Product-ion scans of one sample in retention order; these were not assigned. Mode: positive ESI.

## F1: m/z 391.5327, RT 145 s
110.0453	1000
227.0977	891
136.0522	812
129.0780	444
155.0603	284
209.0856	188
120.0559	188
84.0514	179
377.2207	161
230.0978	152
156.0561	148
119.0240	122
308.1605	116
228.0994	112
301.1422	112
171.0931	112
70.0341	111
189.1006	107
259.1149	105
86.0680	105
292.1541	102
119.0561	100

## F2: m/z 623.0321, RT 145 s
623.0311	1000
540.0037	868
558.0143	302
477.9836	300
393.9636	175
475.9900	170
455.9824	158
413.9698	124
415.9650	103
228.1177	103
541.0078	96
331.9444	78
395.1471	72
351.9504	67
289.9304	53
457.9786	45
395.9600	45
478.9781	42
269.9239	41
191.0460	41
290.9161	38

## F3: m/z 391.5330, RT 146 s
110.0453	1000
120.0559	931
129.0782	927
136.0525	912
227.0976	861
86.0678	484
233.1488	312
159.0554	263
84.0513	253
155.0606	240
281.1016	234
70.0345	225
199.0909	204
203.1027	200
84.0148	190
156.0560	182
131.0571	176
173.1096	175
158.0791	161
171.0938	155
377.2224	144
143.0940	143

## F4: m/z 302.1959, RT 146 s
86.0677	1000
252.0870	625
143.0952	592
128.0473	327
157.1121	324
129.0777	321
72.0502	304
206.0794	225
285.1113	212
120.0551	203
110.0458	178
118.0624	165
253.0925	153
189.1031	146
234.0756	138
84.0518	111
185.1100	107
284.1158	98
286.1127	91
213.0834	71
136.0526	70
241.0831	69

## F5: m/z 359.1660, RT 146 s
245.0975	1000
129.0786	778
86.0672	297
143.0956	281
70.0344	275
228.1180	234
246.1021	224
72.0503	202
183.1288	201
84.0521	176
229.1031	171
320.0637	133
183.0946	130
242.1337	111
188.0847	109
131.0938	106
167.0614	104
146.0943	86
171.0928	84
130.0795	82
170.0736	80
171.0554	79

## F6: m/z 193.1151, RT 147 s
164.0860	1000
150.0697	371
191.1355	331
193.1153	258
136.0897	137
176.0871	128
82.0359	94
148.0893	81
120.0559	74
165.0859	54
136.0513	49
149.0846	48
105.0434	44
151.0990	37
134.0360	34
108.0537	33
94.0400	32
149.0611	30
122.0708	28
106.0382	27
122.0364	27
148.0528	26

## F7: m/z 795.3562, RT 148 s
595.2709	1000
795.3546	354
596.2748	337
329.1356	290
311.1233	220
476.2105	134
242.0991	126
185.0734	125
577.2598	123
529.2222	118
224.0875	110
458.1982	109
511.2112	109
676.2949	97
448.2143	89
493.2010	84
267.1204	78
201.0694	70
301.1394	70
658.2825	70
120.0558	70
157.0761	68

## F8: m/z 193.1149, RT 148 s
164.0862	1000
150.0690	255
193.1153	207
191.1358	156
176.0875	136
136.0888	88
165.0884	77
82.0359	69
148.0898	64
105.0425	38
149.0858	34
120.0548	34
151.0726	33
136.0508	33
122.0368	30
94.0378	25
151.1017	25
108.0539	25
134.0741	23
148.0535	23
175.1026	23
91.0257	22

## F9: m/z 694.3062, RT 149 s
494.2208	1000
495.2241	300
329.1356	234
185.0734	205
157.0762	143
242.0988	140
224.0867	128
476.2097	123
694.3068	113
311.1244	107
166.0653	94
253.1040	91
301.1388	76
232.0778	75
70.0341	69
511.2101	62
397.1651	57
496.2254	54
201.0692	53
529.2224	52
173.0721	50
379.1530	45

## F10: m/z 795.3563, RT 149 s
595.2714	1000
795.3541	339
596.2748	301
329.1363	251
311.1240	186
476.2090	138
185.0728	107
242.0999	98
577.2596	98
448.2149	92
529.2241	92
458.1997	86
224.0870	85
676.2940	84
493.2018	81
511.2110	73
157.0755	73
424.1751	64
120.0563	64
301.1402	64
658.2864	62
640.2701	62

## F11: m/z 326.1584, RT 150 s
84.0513	1000
326.1579	989
129.0782	533
120.0554	504
70.0343	452
86.0678	395
164.0723	378
229.1380	337
232.0844	278
110.0449	263
215.1223	254
130.0629	227
309.0753	220
246.0863	214
114.0304	214
323.1276	200
312.1154	195
186.0676	193
267.0964	189
259.0939	183
231.0781	181
224.0831	172

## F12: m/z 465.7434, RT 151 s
242.0986	1000
101.0440	539
114.0293	392
378.1908	336
234.1294	291
321.1667	246
214.1020	211
129.0785	211
155.0604	205
457.2369	184
197.1105	180
84.0153	178
147.0908	166
400.2115	163
243.1018	147
329.1354	139
311.1236	129
326.1609	123
131.0583	122
238.1116	117
216.1170	109
196.1259	106

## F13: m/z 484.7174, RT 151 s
484.7179	1000
420.6680	722
462.7043	606
398.6552	507
377.1502	482
399.1534	389
84.0520	386
355.1377	382
258.0945	350
129.0789	338
463.2047	314
421.1699	310
332.1335	296
475.7097	235
454.1945	210
86.0676	197
377.6511	189
476.2072	183
411.6617	181
120.0555	179
453.6974	178
187.0881	175

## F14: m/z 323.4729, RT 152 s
129.0784	1000
84.0523	842
209.1121	710
120.0560	470
70.0343	396
110.0460	377
246.0859	242
289.1152	229
183.1307	219
86.0674	207
147.0900	194
173.1088	188
267.0969	182
259.0918	180
86.0316	179
240.0837	173
211.0882	165
201.0735	164
311.1203	158
255.0923	157
260.0969	157
114.0307	156

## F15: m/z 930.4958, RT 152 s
930.4947	1000
475.2472	582
242.0989	281
355.1889	185
456.2406	135
476.2507	133
576.2986	83
457.2379	78
356.1918	41
243.1013	35
327.1910	33
321.1657	31
577.3007	30
343.1883	24
477.2512	23
438.2284	22
912.4860	22
329.1348	22
114.0294	21
689.3842	19
458.2369	19
215.1230	18

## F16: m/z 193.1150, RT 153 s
164.0862	1000
150.0697	304
193.1151	212
136.0888	117
176.0870	93
165.0889	86
191.1356	59
148.0900	55
82.0365	51
110.0461	43
120.0554	34
122.0347	33
148.0540	31
105.0425	28
151.1010	28
136.0516	28
94.0373	23
91.0251	20

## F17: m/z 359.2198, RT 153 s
86.0680	1000
183.0940	540
143.0959	415
197.1103	375
215.1221	365
129.0786	357
84.0155	357
102.0283	330
229.1034	325
110.0442	316
84.0522	293
72.0512	249
70.0348	227
201.1050	226
242.1331	226
243.1220	213
319.2289	208
132.0788	205
146.0955	166
126.0310	156
120.0552	153
116.0459	145

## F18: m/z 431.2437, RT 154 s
173.0719	1000
201.0696	942
86.0677	350
102.0276	348
231.1548	280
143.0951	226
129.0782	218
72.0501	206
155.0601	184
201.1061	155
120.0562	129
174.0756	122
132.0792	106
185.1461	103
183.0928	92
70.0339	87
173.1082	81
116.0452	81
110.0446	81
84.0515	79
84.0156	76
300.1436	68

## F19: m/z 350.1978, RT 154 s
120.0560	1000
86.0679	256
233.1494	121
129.0782	117
207.0958	100
110.0451	60
121.0589	58
237.1082	52
84.0517	50
103.0276	34
203.1203	34
136.0521	33
159.0927	33
253.1497	32
162.0722	30
70.0348	27
235.1034	26
84.0154	22

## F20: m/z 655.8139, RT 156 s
242.0988	1000
655.8136	601
355.1890	446
456.2403	323
101.0440	146
457.2403	143
243.1021	130
114.0294	119
214.1024	94
356.1907	90
327.1928	87
417.1960	66
215.1227	61
131.0571	59
343.1872	57
326.1611	54
647.3063	48
242.1341	41
219.0819	41
148.0383	35
478.2259	35
636.3198	35

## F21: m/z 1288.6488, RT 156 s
1288.6477	1000
833.4070	128
457.2369	93
456.2419	71
834.4091	58
355.1898	51
242.0993	39
505.2573	30
934.4552	25
592.2972	20
835.4097	18
1271.6334	14
686.3473	13
1141.5986	12
1070.5583	12
558.2852	12
687.3499	12
458.2370	11
615.3112	11
1270.6428	10
327.1890	10
438.2298	10

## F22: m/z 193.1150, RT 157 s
164.0863	1000
150.0692	312
193.1150	166
176.0876	146
136.0890	110
165.0894	97
148.0899	64
136.0522	48
108.0549	42
122.0354	41
82.0352	40
148.0536	31
120.0560	29
134.0729	25
151.1003	24
94.0368	22

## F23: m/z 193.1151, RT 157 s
164.0862	1000
150.0695	354
193.1150	156
136.0888	129
176.0872	127
165.0889	88
148.0901	51
136.0524	34
94.0377	33
82.0359	32
148.0523	32
134.0733	31
122.0340	30
120.0559	30
151.1006	26
91.0256	21
151.0731	21
108.0546	20
105.0438	20

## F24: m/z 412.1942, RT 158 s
120.0558	1000
232.1249	565
176.0872	405
347.1585	280
221.1122	253
187.1255	173
158.0715	146
175.0995	101
215.0974	100
121.0594	93
249.1086	71
86.0677	68
177.0902	64
186.0725	59
231.0968	59
248.1502	56
233.1278	56
197.1102	56
330.1321	46
348.1617	45
159.0710	44
112.0609	38

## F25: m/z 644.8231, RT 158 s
242.0990	1000
355.1894	509
456.2399	307
457.2405	252
129.0789	217
302.1259	181
243.1015	174
242.1323	172
245.1008	168
101.0427	163
458.2221	149
374.1558	140
215.1236	130
356.1909	123
642.3902	120
86.0669	118
214.0997	114
219.0815	106
642.3574	101
114.0297	96
417.1988	95
327.1949	90

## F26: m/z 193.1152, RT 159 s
164.0863	1000
150.0696	317
193.1151	158
136.0892	126
176.0874	121
165.0880	110
148.0900	75
120.0558	42
122.0354	40
136.0528	40
108.0545	35
82.0362	35
151.1009	35
134.0735	30
148.0538	29
105.0431	26
94.0375	25

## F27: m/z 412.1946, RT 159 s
120.0558	1000
232.1242	478
176.0872	406
248.1492	308
221.1124	249
347.1592	242
187.1258	174
158.0717	158
175.0981	126
136.0522	123
215.0962	113
86.0678	101
249.1547	98
121.0592	93
233.1278	93
186.0725	80
187.0890	78
197.1112	76
249.1082	71
231.0975	70
169.1134	69
348.1595	67

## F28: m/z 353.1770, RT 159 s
120.0561	1000
110.0452	208
159.0920	203
219.1322	120
86.0677	118
175.0995	112
322.1639	102
221.1120	95
121.0592	90
70.0342	88
349.6554	88
262.1383	84
185.1447	73
166.0654	67
225.0823	63
72.0499	63
129.0786	61
103.0271	54
340.1163	52
253.0812	47
253.1013	43
322.1027	40

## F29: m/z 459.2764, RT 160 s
185.1459	1000
86.0677	648
213.1429	436
247.1141	303
186.1497	133
214.1461	64
72.0502	61
87.0711	50
248.1170	43
120.0559	38
129.0782	37
229.1384	24
173.1079	23
70.0341	21

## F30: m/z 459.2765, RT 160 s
185.1462	1000
86.0679	955
213.1425	374
247.1144	312
129.0780	142
120.0552	118
72.0502	107
70.0347	99
186.1493	99
116.0453	87
201.1057	86
87.0706	77
173.1092	71
159.0695	68
130.0404	66
214.1461	64
110.0449	57
187.0902	55
183.0933	53
229.1402	50
84.0519	49
215.1212	46

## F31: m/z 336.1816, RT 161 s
336.1786	1000
143.0955	839
120.0558	755
72.0507	438
166.0661	324
110.0451	281
86.0680	245
129.0789	170
159.0709	104
156.0545	103
130.0426	102
193.1141	99
317.1733	99
121.0595	97
70.0346	88
116.0454	85
171.0925	83
185.0724	81
265.1404	80
144.0975	75
170.0702	75
104.0265	72

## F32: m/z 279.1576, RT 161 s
86.0677	1000
120.0560	530
166.0656	150
129.0781	105
110.0450	82
84.0519	65
69.0389	64
121.0596	57
87.0708	57
193.1155	56
131.0265	29
277.1017	28
146.0392	24
105.0445	22
164.0857	21
103.0282	21
149.0359	21
183.1307	21

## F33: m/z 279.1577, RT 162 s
120.0558	1000
86.0675	573
129.0783	217
166.0659	186
110.0451	129
84.0513	113
121.0581	103
103.0289	67
193.1151	63
84.0158	61
170.0398	61
164.0873	57
277.1029	51
132.0580	48
131.0245	37
186.0732	36
72.0513	34
183.1305	33
69.0393	33
159.0710	31
191.0674	29
140.0851	27

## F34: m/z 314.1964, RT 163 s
193.1158	1000
70.0344	984
253.1502	894
243.1547	815
86.0680	774
164.0862	660
157.1129	544
129.0799	462
105.0439	437
270.1783	421
168.0458	358
120.0564	353
84.0521	315
141.0792	302
110.0452	283
150.0702	279
185.0817	243
211.1281	215
268.0851	215
169.0773	212
286.1421	168
146.0948	166

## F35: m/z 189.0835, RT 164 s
189.0836	1000
147.0330	747
164.0864	587
120.0196	198
150.0688	181
148.0397	155
161.0862	144
171.0713	107
136.0883	88
161.0494	73
134.0717	57
176.0880	56
148.0894	54
108.0544	45
120.0561	43
144.0576	43
117.0323	41
119.0380	40
105.0402	37
106.0378	36
173.0487	35
94.0379	32

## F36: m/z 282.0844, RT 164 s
120.0560	1000
200.0524	317
172.0554	247
182.0410	158
218.0643	140
103.0277	128
157.0434	119
190.0676	78
144.0584	76
121.0592	70
129.0455	57
154.0449	50
131.0256	48
146.0385	34
145.0427	34
201.0556	34
107.0228	33
173.0588	26
201.0382	26
173.0404	25
183.0440	25
130.0418	23

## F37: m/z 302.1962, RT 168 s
86.0679	1000
143.0961	512
129.0778	426
132.0781	351
120.0562	325
105.0431	256
144.0594	205
189.1040	193
84.0504	176
110.0455	146
263.1229	134
103.0265	129
256.1779	124
238.1644	120
283.0981	119
159.0702	112
171.0904	109
155.0627	105
130.0412	102
188.0530	96
132.0548	91
70.0329	87

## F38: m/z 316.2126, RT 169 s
86.0677	1000
157.1119	484
132.0781	333
203.1222	172
188.0525	113
210.1102	104
185.1092	91
120.0568	71
146.0382	65
197.1009	63
211.1176	62
130.0424	61
87.0715	58
159.0708	52
196.0929	45
84.0515	45
170.0401	43
129.0771	40
242.1034	40
110.0462	39
99.0163	37
133.0804	36

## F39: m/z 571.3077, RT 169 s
242.0987	1000
355.1889	266
101.0437	215
114.0293	206
456.2399	148
243.1023	128
214.1020	114
215.1224	97
326.1614	91
217.1019	75
131.0583	68
327.1918	63
343.1881	62
356.1930	60
116.0454	60
197.1104	50
457.2419	47
86.0672	44
225.1076	39
325.1749	35
312.1821	35
553.2962	33

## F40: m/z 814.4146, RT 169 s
455.1839	1000
814.4122	684
156.0547	244
456.1837	186
568.2735	175
219.1331	174
247.1298	171
271.0889	135
300.1066	135
358.1282	127
129.0770	104
437.1714	96
242.0976	92
187.0870	86
215.1227	79
229.1403	77
456.2343	76
211.1272	74
183.1309	73
110.0461	73
213.1034	70
812.3826	65

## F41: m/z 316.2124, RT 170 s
86.0676	1000
157.1121	739
188.0515	125
185.1089	88
132.0783	84
159.0707	79
144.0578	70
146.0377	66
130.0412	64
87.0711	55
245.1706	53
158.1150	51
132.0567	50
110.0436	43
203.1213	42
272.1599	35
120.0568	34
174.0956	27
225.0834	24
105.0437	24
173.0885	23
200.1104	20

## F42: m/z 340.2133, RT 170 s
243.1554	1000
70.0343	453
229.1388	240
183.1303	220
86.0679	204
146.0956	138
340.2099	90
185.1453	85
98.0324	81
105.0434	75
244.1582	71
126.0307	63
211.1278	51
167.0957	39
110.0445	33
250.1661	32
129.0782	31
144.0584	30
72.0495	29
195.0928	29
239.0729	28
245.1684	26

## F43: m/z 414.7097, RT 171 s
120.0560	1000
170.0722	767
219.1327	650
285.1067	314
372.1440	199
110.0450	191
247.1288	186
229.1390	162
267.0956	104
220.1369	98
354.1314	97
121.0592	95
171.0761	77
86.0677	73
300.1075	63
72.0505	58
235.0906	54
183.1288	53
282.0961	49
70.0344	49
409.1768	44
286.1092	41

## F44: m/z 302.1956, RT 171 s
143.0955	1000
86.0673	912
110.0447	112
146.0938	102
84.0512	101
132.0787	96
120.0554	96
129.0785	94
105.0437	46
144.1031	46
171.0910	39
185.0851	35
258.0889	34
144.0562	33
112.0617	32
131.0620	31
87.0710	30
72.0500	29
130.0397	29
159.0685	28
186.0638	28
275.1128	25

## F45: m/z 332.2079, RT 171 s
86.0679	1000
173.1085	789
132.0781	575
219.1176	552
120.0563	286
129.0784	272
201.1057	136
155.0952	98
174.1115	94
183.0931	93
70.0334	73
84.0512	73
103.0288	61
128.0823	61
125.0830	58
110.0451	56
87.0715	50
166.0644	42
220.1207	38
133.0822	38
197.1127	34
138.0675	32

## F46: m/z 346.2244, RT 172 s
86.0676	1000
187.1247	322
233.1337	229
142.1008	229
132.0788	156
185.1458	154
74.0293	129
215.1223	122
199.1628	119
169.1130	113
152.0861	108
72.0508	69
87.0714	61
197.1117	58
125.0823	57
120.0565	42
231.1508	38
143.1020	37
144.0587	32
234.1375	29
70.0343	28
110.0442	26

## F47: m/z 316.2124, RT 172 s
86.0677	1000
144.0577	630
188.0520	626
132.0772	427
157.1116	361
159.0709	329
146.0378	278
232.1053	194
110.0459	192
203.1201	176
171.0708	173
258.1115	155
120.0555	134
288.1574	108
170.0377	103
130.0409	102
132.0564	97
270.1072	87
205.0804	83
259.1270	75
270.1434	74
142.0424	68

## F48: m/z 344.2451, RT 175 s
86.0677	1000
185.1456	500
72.0503	243
231.1537	97
213.1432	73
132.0778	57
183.0932	55
70.0343	54
183.1301	53
87.0712	53
229.1387	49
120.0557	45
245.1705	45
199.1607	37
110.0449	28
186.1503	26
69.0389	24
105.0426	24
129.0774	22

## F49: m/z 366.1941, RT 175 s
120.0563	1000
333.2077	949
173.1091	395
86.0668	386
166.0673	323
334.2130	273
129.0787	219
253.1394	169
110.0446	155
207.0944	132
253.1064	131
70.0337	115
105.0430	114
155.0592	88
103.0264	85
130.0377	78
84.0523	76
190.1296	76
175.1002	74
219.1316	73
72.0492	72
170.0370	71

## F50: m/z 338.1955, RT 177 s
338.1949	1000
120.0553	432
209.1114	186
136.0382	118
177.0825	69
86.0657	68
143.0934	61
180.0814	61
105.0430	58
129.0799	46
130.0419	41
204.1085	39
205.1136	34
121.0581	33
110.0450	31
148.0399	30
210.1113	30
292.1807	29
70.0342	28
319.1558	26
103.0265	26
150.0698	26

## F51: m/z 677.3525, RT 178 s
318.1190	1000
247.1297	289
219.1328	271
185.0733	167
431.2081	154
319.1225	147
221.0605	98
120.0560	82
157.0759	65
248.1327	51
70.0341	43
432.2112	40
220.1356	39
360.2193	36
300.1068	35
677.3495	33
211.1274	29
86.0677	24
183.1305	24
320.1239	21

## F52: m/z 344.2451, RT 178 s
86.0675	1000
185.1458	935
72.0502	291
146.0959	229
193.1144	175
231.1545	141
132.0777	95
213.1424	80
87.0707	75
173.1078	64
164.0866	63
152.0480	56
186.1492	54
247.1507	54
243.1536	53
128.0850	49
169.1133	44
187.1256	43
84.0511	41
120.0560	40
129.0786	39
194.1161	29

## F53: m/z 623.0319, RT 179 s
623.0317	1000
540.0037	772
477.9853	274
558.0128	248
475.9892	154
393.9643	152
455.9819	137
413.9716	102
415.9661	98
541.0083	77
331.9445	77
351.9505	66
289.9319	44
409.2011	43

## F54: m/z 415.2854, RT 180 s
157.1123	1000
185.1096	403
86.0677	366
231.1548	221
72.0500	119
158.1153	99
185.1458	74
132.0779	58
186.1121	56
369.2464	39
232.1565	33
87.0716	28
213.1441	28
284.1836	26
229.1399	25
120.0561	23

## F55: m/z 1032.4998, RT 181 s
461.1840	1000
1032.4988	329
441.2647	312
462.1872	236
572.3113	221
213.1435	165
227.0865	158
356.1363	149
592.2281	130
459.2212	121
442.2702	104
360.1513	85
496.3107	78
443.1728	72
927.4532	65
544.3149	64
185.1461	63
573.3085	62
593.2355	59
328.1755	53
463.1861	52
655.3617	49

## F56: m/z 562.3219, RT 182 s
203.0851	1000
219.1327	501
247.1297	388
120.0558	216
316.1760	123
204.0883	110
220.1356	89
248.1325	66
70.0343	57
211.1270	46
86.0672	44
183.1298	33
360.2188	30
317.1808	25

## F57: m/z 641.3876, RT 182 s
302.1232	1000
227.1594	251
199.1628	205
303.1256	156
415.2130	144
155.0605	127
377.1588	118
86.0682	86
70.0338	76
205.0650	58
228.1618	42
183.1293	34
211.1282	30
372.1804	29
416.2151	29
243.1539	28
284.1164	28
229.1388	28
304.1313	27
200.1658	25
268.1518	23
340.2494	23

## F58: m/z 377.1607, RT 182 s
377.1600	1000
120.0559	541
105.0435	358
215.0980	314
176.0872	126
229.1389	110
86.0674	85
256.1300	77
359.1485	77
214.0910	73
70.0341	67
263.1252	53
221.1113	50
299.1263	45
274.1416	40
216.1016	40
205.1169	37
169.1133	37
287.1242	35
227.1006	35
121.0598	35
103.0271	35

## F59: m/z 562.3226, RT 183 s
203.0850	1000
219.1333	580
247.1297	518
120.0562	396
86.0672	191
157.1119	176
70.0335	171
377.1602	139
316.1741	125
220.1344	111
116.0456	102
248.1321	98
201.1049	97
185.1075	95
204.0893	95
211.1280	89
183.1286	87
263.1267	86
229.1012	78
129.0786	77
217.0629	66
249.1082	66

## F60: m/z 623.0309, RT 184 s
623.0306	1000
540.0035	860
477.9853	318
558.0140	269
393.9636	183
475.9892	176
455.9814	144
413.9698	123
415.9668	103
331.9451	94
541.0094	84
351.9518	63
377.1615	57
289.9300	45
263.1253	42
457.9759	41

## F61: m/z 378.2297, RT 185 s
120.0561	1000
229.1386	612
215.0988	487
86.0675	427
185.1449	385
159.0707	360
170.0398	300
160.0744	272
105.0431	270
171.0428	199
132.0584	196
70.0345	176
130.0413	159
176.0869	159
166.0664	134
214.0904	132
376.1741	101
144.0583	91
299.1270	87
257.1144	87
359.1497	87
72.0484	86

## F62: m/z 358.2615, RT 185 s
86.0677	1000
199.1623	636
320.1585	150
317.1905	124
245.1727	80
105.0434	77
87.0715	69
120.0555	63
193.1160	54
274.1449	54
194.1191	47
227.1571	36
200.1668	35
164.0869	35
129.0773	32
205.0680	32
170.0392	32
144.0564	30
319.1552	30
70.0349	30
110.0450	30
356.1867	27

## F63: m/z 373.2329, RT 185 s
159.0707	1000
170.0396	876
229.1378	345
132.0567	323
86.0674	304
120.0545	271
130.0403	262
200.1205	208
70.0345	193
155.0963	178
215.0976	170
183.0938	164
141.0782	144
227.0655	142
105.0430	127
199.0676	124
166.0653	122
144.0574	104
328.2187	96
142.0426	90
214.0903	89
160.0742	82

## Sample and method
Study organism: Several mushrooms species
Acquired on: impact HD
Study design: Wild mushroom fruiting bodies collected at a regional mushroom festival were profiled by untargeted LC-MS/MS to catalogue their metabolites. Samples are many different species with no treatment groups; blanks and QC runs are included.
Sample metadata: setting: wild collected, mushroom festival, rural; material: mushroom fruiting body tissue; extract: methanol
Title: Mount Pisgah Mushrooms 2019 Samples
Tags: Mushrooms, Mount Pisgah
MassIVE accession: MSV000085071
